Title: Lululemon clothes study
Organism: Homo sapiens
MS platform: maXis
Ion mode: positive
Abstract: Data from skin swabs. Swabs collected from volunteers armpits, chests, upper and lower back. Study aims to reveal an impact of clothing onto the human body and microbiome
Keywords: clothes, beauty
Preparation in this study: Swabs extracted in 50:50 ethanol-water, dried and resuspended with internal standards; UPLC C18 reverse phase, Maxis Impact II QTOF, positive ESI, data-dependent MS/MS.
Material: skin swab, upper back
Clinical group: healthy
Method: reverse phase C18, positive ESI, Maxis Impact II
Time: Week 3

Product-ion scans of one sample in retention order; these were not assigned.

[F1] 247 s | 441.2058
148.0248 | 87
153.1394 | 87
157.1079 | 85
159.0961 | 103
197.0968 | 85
240.0943 | 87
250.0924 | 85
261.1097 | 117
263.0390 | 85
265.2010 | 92
284.1968 | 96
372.1394 | 87
427.2534 | 101
441.2097 | 1000

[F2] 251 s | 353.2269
81.0368 | 142
129.0636 | 105
143.1101 | 115
151.0546 | 112
153.1077 | 98
164.0374 | 112
198.1162 | 125
211.0928 | 98
253.1444 | 128
267.1640 | 101
337.1599 | 128
351.2070 | 189
351.2397 | 169
353.2294 | 1000

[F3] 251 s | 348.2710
109.0990 | 312
151.1126 | 375
165.1283 | 384
173.1167 | 1000
175.1348 | 322
177.0913 | 303
189.1117 | 322
191.1485 | 303
195.1346 | 402
213.1484 | 616
259.1139 | 303
269.1859 | 322
289.1404 | 348
329.1584 | 303

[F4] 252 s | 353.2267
139.1090 | 174
147.0719 | 139
147.1178 | 139
183.1042 | 189
188.1125 | 199
193.0860 | 144
235.1260 | 179
264.1645 | 144
274.1519 | 144
319.1985 | 149
320.1385 | 199
333.2048 | 174
351.2148 | 209
353.2278 | 1000

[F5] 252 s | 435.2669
119.0850 | 152
168.0700 | 133
209.0877 | 203
211.1357 | 137
219.0595 | 152
243.0070 | 125
252.1660 | 125
267.1279 | 133
291.1940 | 227
417.2539 | 129
417.7246 | 148
433.2214 | 207
433.2514 | 352
435.2676 | 1000

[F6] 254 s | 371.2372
139.0737 | 198
165.1255 | 191
204.0887 | 216
207.0668 | 228
226.1755 | 204
235.1673 | 222
249.1077 | 198
279.0635 | 210
279.1234 | 210
333.2216 | 204
347.1530 | 340
352.2537 | 235
369.2193 | 241
371.2337 | 1000

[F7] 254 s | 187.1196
97.1048 | 98
135.0798 | 66
141.0842 | 59
143.1091 | 139
151.1131 | 91
151.1523 | 112
152.1578 | 84
159.1038 | 105
160.1151 | 38
167.1173 | 70
169.0563 | 108
171.1017 | 105
171.1420 | 66
187.1207 | 1000

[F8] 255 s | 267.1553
84.9460 | 227
93.0755 | 199
107.0915 | 291
117.0551 | 220
143.1020 | 206
153.1251 | 206
177.1202 | 220
179.1048 | 213
201.1548 | 199
223.1310 | 220
224.1317 | 213
233.1561 | 213
260.1500 | 277
267.1547 | 1000

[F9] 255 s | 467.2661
95.0474 | 344
105.0650 | 417
121.0394 | 375
124.0453 | 385
139.0514 | 354
183.1041 | 354
245.1319 | 354
265.1363 | 406
272.0685 | 375
387.2458 | 448
407.1990 | 385
433.2867 | 417
465.1970 | 469
465.2523 | 1000

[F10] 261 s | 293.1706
93.0718 | 293
95.0856 | 349
123.0781 | 293
124.0493 | 303
135.0868 | 395
151.0741 | 312
169.1004 | 330
177.1654 | 303
211.8803 | 349
233.0133 | 385
235.1323 | 385
249.1959 | 303
275.1685 | 303
293.1714 | 1000

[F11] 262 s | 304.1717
113.0583 | 1000
129.0904 | 178
137.0448 | 167
137.0648 | 150
165.0255 | 167
179.0813 | 178
225.0745 | 233
226.0914 | 150
249.0602 | 156
259.1099 | 183
286.2246 | 150
287.2531 | 156
292.1646 | 189
304.1735 | 211

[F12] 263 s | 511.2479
107.0514 | 87
165.0895 | 100
191.1099 | 106
211.1014 | 102
223.1310 | 78
227.1293 | 102
235.1340 | 89
267.1202 | 165
283.1106 | 78
297.1519 | 91
476.2776 | 102
508.2833 | 95
509.2670 | 154
511.2516 | 1000

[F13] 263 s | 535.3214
123.0847 | 228
163.0772 | 294
180.1211 | 272
199.1378 | 211
225.1104 | 244
245.1428 | 228
309.1729 | 261
323.1425 | 250
351.2002 | 222
419.2341 | 222
517.2703 | 317
533.2751 | 505
533.3099 | 589
535.3232 | 1000

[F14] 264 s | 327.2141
95.0805 | 243
105.0708 | 250
111.0819 | 316
113.0572 | 290
119.0856 | 441
139.0833 | 296
145.1367 | 237
157.1208 | 447
163.1136 | 237
175.1224 | 237
211.1322 | 447
293.1749 | 296
293.2123 | 1000
311.2214 | 638

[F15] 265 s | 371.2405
95.0552 | 230
95.0882 | 230
119.0877 | 244
141.0866 | 222
147.0622 | 311
159.1138 | 237
211.1360 | 622
229.1474 | 267
235.0911 | 237
294.2127 | 230
327.1714 | 244
330.1969 | 259
355.2630 | 237
371.2376 | 1000

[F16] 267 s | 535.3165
83.0514 | 265
107.0894 | 303
109.1007 | 280
183.0424 | 265
207.0951 | 326
261.1075 | 568
267.1555 | 295
337.2245 | 273
419.2431 | 326
435.2426 | 379
479.5326 | 311
485.2844 | 280
533.3041 | 447
535.3200 | 1000

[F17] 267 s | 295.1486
93.0715 | 82
133.0320 | 93
133.0546 | 99
163.0741 | 88
183.1199 | 96
189.1295 | 101
231.0500 | 85
275.1624 | 85
276.7458 | 82
277.1758 | 131
277.2135 | 140
293.1684 | 90
293.2070 | 96
295.1503 | 1000

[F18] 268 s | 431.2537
85.0634 | 211
113.0378 | 211
182.1107 | 223
223.1276 | 199
228.1291 | 343
229.0866 | 199
231.1196 | 253
247.1310 | 229
255.2305 | 229
273.1925 | 235
287.2226 | 211
363.1580 | 229
429.4373 | 217
431.2563 | 1000

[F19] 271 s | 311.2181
94.0599 | 500
107.0514 | 608
119.0855 | 432
149.0979 | 500
167.0685 | 459
179.1083 | 689
235.1277 | 446
278.2408 | 459
293.1657 | 662
293.2111 | 676
294.1545 | 486
307.0833 | 473
309.1318 | 622
311.2169 | 1000

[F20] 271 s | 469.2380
109.1030 | 139
147.0853 | 164
157.0856 | 164
225.1107 | 160
243.1561 | 139
245.1425 | 223
291.1517 | 139
313.1257 | 156
365.6527 | 143
453.4194 | 139
466.2350 | 147
466.2863 | 143
467.3066 | 151
469.2405 | 1000

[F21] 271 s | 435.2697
123.0758 | 67
137.0544 | 67
171.1003 | 78
189.1299 | 80
231.1172 | 76
239.2252 | 69
258.1656 | 88
293.1225 | 95
314.1556 | 76
357.2062 | 72
391.2116 | 80
433.2213 | 213
433.2547 | 128
435.2721 | 1000

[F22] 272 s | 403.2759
133.1080 | 45
183.0986 | 37
193.1218 | 33
226.2160 | 1000
227.2191 | 164
228.2251 | 75
245.1394 | 68
270.2409 | 753
271.2466 | 177
284.2223 | 92
369.2025 | 43
387.2299 | 37
401.2079 | 36
403.2742 | 165

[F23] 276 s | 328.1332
84.0801 | 31
107.0823 | 32
113.0596 | 1000
113.1016 | 35
143.0782 | 32
147.1124 | 31
167.1134 | 33
185.0635 | 86
194.0679 | 153
207.0541 | 44
208.0683 | 33
226.0649 | 37
275.0826 | 35
328.1372 | 74

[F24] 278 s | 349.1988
101.0991 | 40
113.0595 | 1000
114.0625 | 149
115.0796 | 36
193.1216 | 33
217.1151 | 32
229.2223 | 36
233.1643 | 36
242.0947 | 31
305.2116 | 39
331.1846 | 46
341.6569 | 39
344.2902 | 30
347.1804 | 54

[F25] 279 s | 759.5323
177.0511 | 135
209.0832 | 139
240.2298 | 1000
241.2334 | 208
343.2926 | 979
344.2982 | 171
419.2288 | 143
440.7278 | 155
446.2133 | 139
497.2910 | 147
499.2679 | 151
670.6243 | 143
720.6140 | 143
721.4268 | 159

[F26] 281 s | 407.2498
135.0866 | 94
139.0502 | 274
155.1405 | 142
228.0962 | 130
233.1528 | 97
241.1415 | 94
243.1465 | 106
332.9452 | 103
352.2136 | 100
363.1562 | 103
372.2238 | 94
405.2312 | 192
405.2858 | 145
407.2526 | 1000

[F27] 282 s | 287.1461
93.0696 | 69
106.0501 | 80
112.9659 | 80
113.0592 | 1000
135.0819 | 84
137.1334 | 138
146.0590 | 84
205.1938 | 71
231.0562 | 84
241.2335 | 103
251.2020 | 67
276.1466 | 82
285.1459 | 88
285.2885 | 182

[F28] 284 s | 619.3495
199.1377 | 507
227.1294 | 620
241.1078 | 592
245.1372 | 789
245.9435 | 634
254.1021 | 549
351.2394 | 535
413.2159 | 690
415.2328 | 1000
453.2415 | 535
561.3456 | 521
599.3769 | 859
601.3310 | 958
617.3545 | 648

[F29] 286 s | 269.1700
91.0558 | 273
93.0697 | 205
95.0785 | 295
109.0988 | 197
111.0755 | 273
142.0462 | 242
177.1239 | 205
191.1345 | 212
191.1840 | 235
223.1282 | 545
234.1089 | 227
237.0984 | 258
251.1929 | 394
269.1706 | 1000

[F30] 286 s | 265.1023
92.9084 | 97
99.0434 | 104
107.0864 | 104
129.0556 | 100
135.0845 | 104
155.1026 | 114
155.1447 | 107
167.1354 | 100
172.9810 | 114
177.1282 | 107
183.1001 | 100
207.0956 | 114
242.0921 | 94
265.1045 | 1000

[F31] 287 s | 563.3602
101.0594 | 213
143.1070 | 219
221.1442 | 219
249.1448 | 262
261.1382 | 219
283.1644 | 287
309.2023 | 213
508.9914 | 219
517.3599 | 219
521.6721 | 226
525.2728 | 305
560.2982 | 384
561.3404 | 671
563.3553 | 1000

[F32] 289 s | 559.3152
105.0764 | 740
158.0881 | 780
165.0847 | 1000
183.1366 | 980
227.1353 | 940
245.1401 | 760
261.1096 | 920
268.1445 | 860
277.2139 | 900
291.1672 | 900
337.2058 | 700
403.6725 | 740
464.8642 | 720
539.3628 | 740

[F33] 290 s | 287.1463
95.0534 | 75
111.0987 | 80
113.0340 | 84
113.0597 | 1000
114.0618 | 86
125.0948 | 68
129.0907 | 114
217.0190 | 61
247.0911 | 93
250.1874 | 61
251.1964 | 61
253.1983 | 70
258.1083 | 66
287.1448 | 66

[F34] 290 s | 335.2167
125.0991 | 143
149.1272 | 129
167.0712 | 162
180.0746 | 190
217.1657 | 133
223.0897 | 133
271.0254 | 129
285.0776 | 176
288.1520 | 138
288.2404 | 209
308.1420 | 167
317.2217 | 143
333.2032 | 262
335.2177 | 1000

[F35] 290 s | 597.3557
99.0435 | 479
183.1367 | 314
203.1768 | 289
329.1702 | 297
343.2537 | 306
349.2308 | 314
350.1246 | 347
351.2074 | 430
353.2318 | 314
488.3927 | 364
576.3093 | 306
594.3361 | 703
595.2842 | 372
595.3387 | 1000

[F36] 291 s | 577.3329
113.0848 | 420
193.1213 | 648
269.1321 | 545
277.2158 | 420
307.1779 | 398
335.2133 | 670
336.2233 | 398
363.2028 | 443
368.2052 | 398
383.2009 | 648
447.8607 | 409
477.2810 | 432
575.3199 | 1000
577.3311 | 818

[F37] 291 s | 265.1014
79.0555 | 1000
107.0308 | 1000
113.0635 | 937
119.0899 | 906
133.0875 | 906
145.0694 | 968
155.0481 | 968
173.0911 | 937
243.0320 | 906
243.0879 | 906
244.1322 | 1000
247.1305 | 937
249.2305 | 937
256.0964 | 875

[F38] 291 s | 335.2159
87.0384 | 143
141.1269 | 148
167.0660 | 161
200.0859 | 161
245.0728 | 143
250.0959 | 170
265.1138 | 156
275.1586 | 152
277.1840 | 139
298.2455 | 139
300.2194 | 135
315.1837 | 135
333.1725 | 174
335.2190 | 1000

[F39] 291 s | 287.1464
85.0636 | 155
109.1031 | 142
113.0591 | 1000
113.1186 | 173
114.0598 | 279
125.0990 | 183
137.1314 | 142
151.1132 | 142
174.1197 | 142
235.2072 | 196
249.2211 | 183
251.1979 | 256
253.1791 | 151
267.1703 | 142

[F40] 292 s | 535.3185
124.0809 | 188
167.0685 | 163
213.1025 | 188
215.0985 | 183
231.1414 | 193
265.2175 | 163
275.2412 | 163
276.1307 | 213
281.1903 | 178
461.1489 | 168
483.3248 | 173
533.2824 | 441
533.3113 | 708
535.3239 | 1000

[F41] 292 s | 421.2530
113.0551 | 229
159.1242 | 250
199.0730 | 278
239.1205 | 208
248.0874 | 222
251.1457 | 208
348.1596 | 243
351.1834 | 264
351.2319 | 222
383.1772 | 222
404.1887 | 236
410.6927 | 215
412.6565 | 292
421.2545 | 1000

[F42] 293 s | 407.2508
93.0697 | 108
97.1028 | 105
101.0511 | 98
107.0863 | 102
121.0386 | 194
157.1230 | 111
217.0949 | 108
254.9915 | 108
263.0359 | 124
271.1135 | 105
360.2726 | 105
389.2418 | 251
390.2485 | 162
407.2523 | 1000

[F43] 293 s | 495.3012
93.0691 | 600
109.1009 | 267
131.0734 | 342
167.1096 | 283
181.0829 | 275
207.1356 | 408
265.0944 | 258
280.2625 | 300
289.1738 | 267
336.1107 | 350
359.0754 | 267
485.2459 | 258
493.2850 | 367
495.3036 | 1000

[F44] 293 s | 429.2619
172.1177 | 898
177.0911 | 674
179.0309 | 776
183.1041 | 674
189.1145 | 959
203.1283 | 857
205.1228 | 857
223.1322 | 1000
241.0953 | 755
245.1943 | 714
264.0608 | 817
286.0397 | 714
381.2263 | 694
405.0176 | 796

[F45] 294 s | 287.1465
99.0513 | 118
111.1132 | 105
113.0590 | 1000
113.0952 | 118
114.0609 | 100
139.1113 | 100
167.0195 | 118
195.1864 | 100
219.1066 | 122
235.2009 | 118
244.2409 | 114
250.1523 | 162
253.1535 | 127
285.1343 | 131

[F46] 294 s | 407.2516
86.1173 | 201
99.0850 | 219
121.0418 | 213
127.0734 | 219
151.1155 | 207
157.1204 | 299
197.1304 | 213
257.0531 | 219
279.1613 | 250
284.1365 | 219
347.1901 | 226
363.2194 | 238
389.2373 | 396
407.2510 | 1000

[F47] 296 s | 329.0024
98.9845 | 1000
123.1170 | 153
139.0036 | 163
159.0789 | 254
174.9924 | 555
176.9863 | 411
251.0009 | 364
251.1903 | 163
252.9922 | 646
275.1987 | 163
281.1307 | 163
291.1998 | 167
318.1504 | 187
329.0054 | 263

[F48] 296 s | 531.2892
111.0883 | 180
207.0988 | 180
257.1942 | 166
277.1420 | 1000
277.1962 | 171
278.1451 | 303
319.2311 | 194
419.2469 | 166
511.3033 | 190
514.2574 | 213
516.2554 | 223
529.2776 | 199
529.3121 | 208
531.2898 | 289

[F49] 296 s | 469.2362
101.0575 | 244
113.0955 | 256
141.0845 | 263
143.1114 | 417
218.0795 | 218
221.1133 | 263
223.1285 | 224
230.2462 | 314
239.1282 | 218
253.1320 | 231
301.2110 | 237
451.3281 | 500
467.2661 | 276
469.2411 | 1000

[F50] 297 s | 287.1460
113.0214 | 94
113.0602 | 1000
113.0839 | 108
113.0965 | 101
114.0612 | 104
123.1159 | 104
179.1434 | 97
183.0642 | 118
189.0099 | 111
197.1954 | 97
217.0751 | 101
234.0882 | 108
251.1891 | 122
253.1812 | 94

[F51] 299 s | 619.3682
110.0662 | 312
175.1316 | 303
215.1249 | 330
227.1292 | 413
246.1372 | 422
313.2246 | 349
353.2504 | 321
407.2896 | 312
414.8684 | 321
520.6169 | 312
583.3382 | 468
602.3412 | 312
617.3493 | 339
619.3766 | 1000

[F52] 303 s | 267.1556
95.0824 | 140
109.1009 | 105
113.0571 | 170
123.1133 | 164
151.1033 | 152
161.1322 | 105
191.1785 | 187
223.1667 | 187
231.1259 | 146
249.1046 | 117
249.1926 | 228
251.1329 | 181
251.2118 | 123
267.1525 | 1000

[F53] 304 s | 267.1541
93.0697 | 127
121.0648 | 115
155.1497 | 102
165.0897 | 148
169.1081 | 131
181.1208 | 135
205.1998 | 107
223.1646 | 115
233.1956 | 131
237.1781 | 131
246.1182 | 115
247.1660 | 148
249.1832 | 102
267.1567 | 1000

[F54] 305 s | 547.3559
191.1042 | 285
217.1143 | 234
245.1405 | 321
273.1833 | 248
291.1592 | 241
305.1634 | 372
339.2984 | 248
372.2166 | 234
437.2318 | 255
491.3351 | 270
511.3369 | 299
516.1594 | 248
545.3392 | 569
547.3613 | 1000

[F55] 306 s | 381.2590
99.0436 | 260
148.0495 | 145
212.0778 | 153
213.0825 | 145
268.1448 | 153
276.1212 | 169
282.9132 | 153
317.1849 | 157
344.2814 | 190
345.2492 | 145
361.2709 | 149
379.1902 | 190
379.2446 | 207
381.2600 | 1000

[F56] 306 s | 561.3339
125.0724 | 289
201.0903 | 314
217.1061 | 281
312.1720 | 289
336.1772 | 438
393.2224 | 298
416.2288 | 289
447.2712 | 479
463.2260 | 421
474.2853 | 331
543.3196 | 364
559.3300 | 611
559.3826 | 421
561.3409 | 1000

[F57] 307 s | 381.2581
107.0843 | 138
125.0188 | 143
137.0918 | 165
205.1258 | 138
207.0699 | 143
207.1775 | 170
277.1509 | 183
287.1593 | 130
305.2123 | 147
326.2140 | 161
327.8346 | 147
344.2541 | 134
379.2497 | 295
381.2628 | 1000

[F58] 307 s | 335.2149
99.0475 | 205
119.0769 | 222
133.0485 | 193
135.1147 | 187
158.9959 | 164
162.1021 | 228
173.1042 | 246
281.1403 | 187
283.2211 | 187
289.1199 | 205
301.2141 | 211
321.2157 | 170
333.2024 | 240
335.2159 | 1000

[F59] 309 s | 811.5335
169.1206 | 41
191.1064 | 46
192.1292 | 41
305.1452 | 39
359.1235 | 39
390.7405 | 46
438.3098 | 56
477.2455 | 42
499.2195 | 51
564.3696 | 53
713.3660 | 47
805.4047 | 47
807.5788 | 87
811.5363 | 1000

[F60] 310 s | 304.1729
81.0688 | 81
93.0696 | 84
110.9766 | 76
113.0595 | 1000
113.0993 | 81
114.0649 | 102
119.0831 | 129
137.0797 | 84
231.0985 | 86
235.2127 | 94
250.1645 | 78
267.1892 | 84
273.1663 | 119
282.1422 | 78

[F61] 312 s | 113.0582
94.3380 | 239
113.0599 | 1000

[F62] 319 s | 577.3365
172.1362 | 343
227.1257 | 402
245.1393 | 392
263.1331 | 353
289.1640 | 382
335.2140 | 627
337.1097 | 373
339.1830 | 363
351.2208 | 382
401.2275 | 412
469.1420 | 402
557.3051 | 392
575.3121 | 451
577.3333 | 1000

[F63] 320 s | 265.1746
93.0718 | 718
113.0615 | 795
119.0813 | 692
161.1299 | 718
171.1161 | 974
182.1113 | 667
201.1437 | 821
207.1044 | 770
207.1703 | 744
219.1304 | 821
235.0852 | 616
247.1686 | 564
247.1975 | 1000
249.1438 | 692

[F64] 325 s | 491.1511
105.0346 | 180
149.0585 | 237
160.9895 | 54
179.0002 | 49
215.0240 | 39
249.0411 | 33
267.0538 | 48
285.0648 | 29
334.0959 | 1000
335.0971 | 63
371.0792 | 90
389.0861 | 49
475.1046 | 123
476.1081 | 70

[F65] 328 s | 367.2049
99.0434 | 155
99.0811 | 283
131.0848 | 155
157.1230 | 201
159.1188 | 164
165.0897 | 196
177.1229 | 187
189.0313 | 151
193.1274 | 146
310.2707 | 151
341.1349 | 146
348.2448 | 146
365.2205 | 178
367.2073 | 1000

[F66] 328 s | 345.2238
111.0712 | 336
125.0944 | 483
129.0996 | 310
149.0419 | 293
172.0367 | 362
175.0922 | 328
203.1247 | 948
204.1323 | 328
207.1356 | 319
217.1445 | 1000
301.2207 | 414
327.2325 | 319
329.1843 | 319
345.2213 | 371

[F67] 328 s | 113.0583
113.0598 | 1000

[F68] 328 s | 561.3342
112.0852 | 563
138.0563 | 507
143.1075 | 521
159.1062 | 493
245.1411 | 605
265.1330 | 507
329.0867 | 549
345.2093 | 634
346.2099 | 549
359.2226 | 563
447.2822 | 521
543.3043 | 690
559.2820 | 676
559.3267 | 1000

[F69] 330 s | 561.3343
107.1091 | 342
143.0902 | 333
167.1329 | 308
216.1044 | 300
308.1313 | 325
345.1994 | 633
401.2233 | 367
417.2567 | 325
461.2491 | 317
504.3084 | 308
524.3220 | 300
558.8026 | 308
559.3307 | 567
561.3395 | 1000

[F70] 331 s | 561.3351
121.0627 | 339
220.0719 | 339
263.1268 | 422
267.1205 | 339
296.2406 | 376
319.1875 | 449
335.2283 | 376
345.1602 | 349
363.2119 | 413
426.2094 | 349
434.2323 | 477
447.2691 | 688
543.3236 | 431
561.3371 | 1000

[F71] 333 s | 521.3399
77.0027 | 207
143.0879 | 179
143.1046 | 196
149.0581 | 1000
150.0625 | 179
163.1103 | 179
183.1393 | 212
193.0822 | 302
209.1528 | 207
213.1230 | 179
293.1061 | 497
345.2563 | 179
347.2314 | 235
360.2748 | 346

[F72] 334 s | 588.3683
109.0655 | 288
125.0944 | 360
133.0851 | 297
162.1222 | 297
167.0977 | 478
182.1084 | 342
191.0656 | 315
201.1520 | 306
311.2221 | 306
337.1017 | 423
383.2693 | 297
417.2629 | 306
488.2556 | 306
588.3734 | 1000

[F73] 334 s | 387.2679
99.0731 | 384
105.0742 | 570
107.0534 | 395
114.0524 | 407
157.0880 | 430
167.1070 | 430
199.9590 | 337
236.1181 | 360
245.2317 | 349
247.1543 | 418
261.1435 | 349
369.2766 | 1000
370.2809 | 349
385.2145 | 418

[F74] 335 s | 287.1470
93.0563 | 155
99.0493 | 155
109.0988 | 171
113.0580 | 1000
114.0651 | 210
147.1129 | 133
162.0842 | 171
217.1947 | 149
245.1475 | 149
248.1375 | 287
251.1424 | 215
251.2037 | 204
252.2054 | 138
269.2198 | 238

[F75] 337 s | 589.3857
107.0865 | 98
124.1209 | 84
157.1031 | 86
209.1240 | 88
227.1255 | 135
231.1264 | 81
279.1770 | 98
312.1858 | 91
313.2341 | 88
321.2372 | 84
552.3533 | 84
557.3538 | 91
587.3937 | 98
589.3934 | 1000

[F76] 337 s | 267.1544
98.0471 | 111
105.0703 | 107
113.0932 | 95
121.0605 | 111
147.1106 | 99
191.1071 | 123
209.1067 | 111
210.1216 | 128
221.1900 | 144
233.2028 | 161
249.1489 | 123
249.2306 | 119
251.1987 | 185
267.1546 | 1000

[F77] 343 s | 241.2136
97.0633 | 553
97.1006 | 681
109.0902 | 596
111.0752 | 511
125.0939 | 574
125.1275 | 638
139.1133 | 617
163.1478 | 617
172.1094 | 596
177.9530 | 511
181.1552 | 830
199.1680 | 532
205.1904 | 745
223.1996 | 1000

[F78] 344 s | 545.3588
90.0541 | 265
91.0556 | 72
109.1006 | 64
177.1065 | 62
255.2345 | 69
272.2205 | 1000
273.2238 | 127
321.2253 | 66
345.2143 | 62
364.2137 | 79
475.3593 | 67
508.3065 | 77
543.3292 | 122
545.3570 | 317

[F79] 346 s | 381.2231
95.0844 | 192
115.0734 | 192
115.1119 | 198
159.1088 | 163
163.0746 | 163
171.1395 | 186
193.1193 | 157
196.1448 | 151
217.1655 | 169
247.0972 | 169
279.2435 | 250
379.2422 | 430
379.2949 | 209
381.2258 | 1000

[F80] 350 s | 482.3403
95.0475 | 416
99.0813 | 531
115.0755 | 460
117.0893 | 1000
173.1181 | 876
175.1321 | 469
191.1280 | 743
212.1530 | 637
231.1647 | 496
233.1710 | 389
241.1763 | 372
307.2102 | 442
309.2302 | 531
423.2973 | 398

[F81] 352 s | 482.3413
115.0745 | 754
116.0798 | 473
117.0906 | 828
173.1158 | 1000
174.1223 | 641
175.1316 | 705
191.1298 | 566
203.1453 | 310
217.1478 | 296
231.1569 | 689
249.1701 | 330
251.1825 | 414
307.2086 | 276
309.2285 | 453

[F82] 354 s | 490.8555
115.0755 | 473
173.1161 | 480
212.1501 | 351
286.1781 | 318
310.2114 | 432
329.1900 | 324
331.2094 | 561
387.2352 | 574
389.2505 | 615
390.2617 | 406
439.2792 | 331
447.2928 | 372
488.3308 | 318
489.3377 | 1000

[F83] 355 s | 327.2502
95.1155 | 209
97.0912 | 159
109.0898 | 169
113.0594 | 179
117.0548 | 1000
124.1254 | 184
133.0968 | 154
201.0421 | 174
223.1730 | 169
247.1037 | 164
261.2178 | 154
279.2386 | 219
310.2466 | 164
327.2474 | 721

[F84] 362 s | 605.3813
109.0240 | 75
123.0493 | 73
187.1387 | 83
195.1030 | 75
223.1260 | 75
225.1585 | 77
258.1304 | 96
267.1485 | 113
277.1972 | 100
365.1332 | 411
366.1442 | 152
389.1175 | 81
603.4079 | 395
605.3864 | 1000

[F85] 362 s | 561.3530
101.0573 | 147
126.0675 | 131
127.0735 | 163
132.0465 | 163
137.1010 | 143
209.1267 | 127
215.1598 | 131
275.2114 | 139
346.2064 | 176
363.1931 | 171
365.1358 | 167
387.2138 | 139
434.2720 | 127
561.3595 | 1000

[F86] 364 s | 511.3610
99.0830 | 453
115.0769 | 1000
116.0776 | 504
117.0905 | 778
131.0686 | 752
133.0825 | 573
154.1122 | 487
173.1158 | 872
174.1314 | 761
175.1300 | 556
191.1275 | 427
249.1679 | 419
251.1805 | 393
365.2518 | 547

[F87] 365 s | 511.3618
97.0657 | 264
99.0820 | 292
115.0755 | 1000
117.0904 | 593
173.1165 | 690
174.1212 | 250
175.1318 | 343
193.1396 | 296
212.1494 | 222
231.1586 | 338
249.1691 | 556
289.2000 | 333
367.2693 | 269
423.2970 | 241

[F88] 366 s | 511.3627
113.0584 | 342
115.0758 | 811
117.0908 | 1000
133.0858 | 342
173.1147 | 801
174.1214 | 444
175.1319 | 612
191.1290 | 322
231.1613 | 546
299.2187 | 322
307.2094 | 383
309.2255 | 495
362.1209 | 322
426.3163 | 326

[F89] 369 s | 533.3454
103.0772 | 87
133.0852 | 134
152.0621 | 102
173.1177 | 105
215.1161 | 97
243.1855 | 100
290.1705 | 97
329.1773 | 118
331.2074 | 142
387.2352 | 126
530.3357 | 97
530.8378 | 121
531.3611 | 121
533.3487 | 1000

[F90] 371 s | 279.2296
97.1008 | 750
131.0893 | 750
133.1080 | 854
135.1168 | 750
137.1401 | 708
153.0877 | 750
163.1024 | 646
165.1261 | 979
173.1354 | 646
237.2147 | 688
243.2110 | 1000
245.2253 | 708
263.1941 | 729
263.2878 | 771

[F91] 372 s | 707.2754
83.0515 | 85
151.1082 | 80
283.1771 | 78
317.1734 | 85
365.1311 | 314
366.1362 | 119
367.2612 | 87
389.2271 | 80
421.2216 | 149
475.2604 | 96
521.2706 | 115
555.3472 | 83
595.3324 | 80
705.4722 | 1000
